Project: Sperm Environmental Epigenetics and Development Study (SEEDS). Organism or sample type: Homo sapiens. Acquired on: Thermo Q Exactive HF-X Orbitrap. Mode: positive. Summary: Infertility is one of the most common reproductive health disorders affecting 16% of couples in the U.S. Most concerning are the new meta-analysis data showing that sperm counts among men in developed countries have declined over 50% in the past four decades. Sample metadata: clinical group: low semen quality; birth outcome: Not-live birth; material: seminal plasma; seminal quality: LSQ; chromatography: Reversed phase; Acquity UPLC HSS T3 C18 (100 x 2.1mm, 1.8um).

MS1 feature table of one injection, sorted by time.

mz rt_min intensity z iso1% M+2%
258.108 1.22 8.6e6 1 13 -
215.022 1.22 6.8e6 - - -
391.183 1.22 4.8e6 3 44 -
286.155 1.22 4.6e6 3 31 -
139.006 1.22 2.7e6 - - -
189.005 1.22 1.8e6 - - -
310.018 1.22 1.5e6 - - -
241.082 1.22 1.4e6 - - -
88.011 1.22 1.1e6 - - -
256.129 1.22 8.4e5 - - -
231.993 1.22 8.2e5 - - -
212.065 1.22 6.4e5 - - -
70.065 1.22 6.4e5 - - -
282.120 1.24 2.1e7 - - -
284.135 1.24 1.8e6 - - -
280.090 1.24 1.8e6 - - -
260.634 1.24 7.2e5 - - -
394.645 1.27 8.0e6 2 30 -
292.959 1.27 6.3e6 - - -
357.820 1.27 4.9e6 - - -
172.097 1.27 4.8e6 - - -
113.023 1.27 1.9e6 - - -
245.077 1.27 1.5e6 - - -
312.111 1.27 1.5e6 - - -
417.203 1.27 1.2e6 - - -
169.011 1.27 1.1e6 - - -
291.082 1.27 1.1e6 - - -
264.964 1.27 9.7e5 - - -
230.158 1.27 7.4e5 - - -
138.043 1.28 1.9e7 - - -
159.028 1.28 1.6e7 - - -
302.098 1.28 5.4e6 1 13 -
174.113 1.28 3.4e6 - - -
276.987 1.28 3.4e6 - - -
246.134 1.28 1.9e6 - - -
128.107 1.28 1.4e6 - - -
134.005 1.28 1.1e6 - - -
248.992 1.28 9.1e5 - - -
269.113 1.30 1.6e7 - - -
138.055 1.30 1.6e7 - - -
136.076 1.30 5.2e6 - - -
291.951 1.30 3.5e6 - - -
361.844 1.30 1.7e6 - - -
148.975 1.30 1.5e6 - - -
323.135 1.30 8.8e5 - - -
226.069 1.32 4.0e6 - - -
154.086 1.32 1.5e6 - - -
337.165 1.35 1.1e7 - - -
251.124 1.35 8.2e6 - - -
505.245 1.35 5.0e6 - - -
501.242 1.35 4.3e6 - - -
374.175 1.35 3.7e6 - - -
111.011 1.36 1.6e7 - - -
96.995 1.36 1.3e7 - - -
231.140 1.36 1.2e7 - - -
178.058 1.36 1.0e7 - - -
149.027 1.36 7.3e6 - - -
190.538 1.36 6.2e6 - - -
191.073 1.36 4.2e6 - - -
136.011 1.36 3.7e6 - - -
351.074 1.36 3.6e6 - - -
130.048 1.36 3.2e6 - - -
117.000 1.36 2.7e6 - - -
147.047 1.36 2.5e6 - - -
130.047 1.36 1.8e6 - - -
95.016 1.36 1.8e6 - - -
380.137 1.36 1.7e6 - - -
131.047 1.36 1.7e6 - - -
459.026 1.36 1.2e6 - - -
288.090 1.36 1.1e6 - - -
130.045 1.36 1.1e6 - - -
596.620 1.36 1.0e6 3 86 -
236.061 1.38 2.2e7 1 21 4
223.064 1.38 2.1e7 - - -
232.052 1.38 2.0e7 - - -
139.050 1.38 1.7e7 - - -
121.040 1.38 1.3e7 - - -
346.124 1.38 1.3e7 - - -
266.998 1.38 8.4e6 - - -
131.016 1.38 5.8e6 - - -
160.047 1.38 5.5e6 - - -
246.145 1.38 5.2e6 - - -
297.031 1.38 4.9e6 - - -
192.102 1.38 4.6e6 - - -
251.035 1.38 4.2e6 - - -
224.063 1.38 3.6e6 - - -
123.011 1.38 3.4e6 - - -
251.026 1.38 2.8e6 - - -
126.017 1.38 2.4e6 - - -
313.004 1.38 1.9e6 - - -
222.030 1.38 1.9e6 - - -
133.032 1.38 1.8e6 - - -
275.035 1.38 1.8e6 - - -
249.076 1.38 1.8e6 - - -
311.996 1.38 1.7e6 - - -
236.562 1.38 1.7e6 - - -
265.990 1.38 1.6e6 - - -
230.105 1.38 1.4e6 - - -
125.027 1.38 1.3e6 - - -
237.025 1.38 1.2e6 - - -
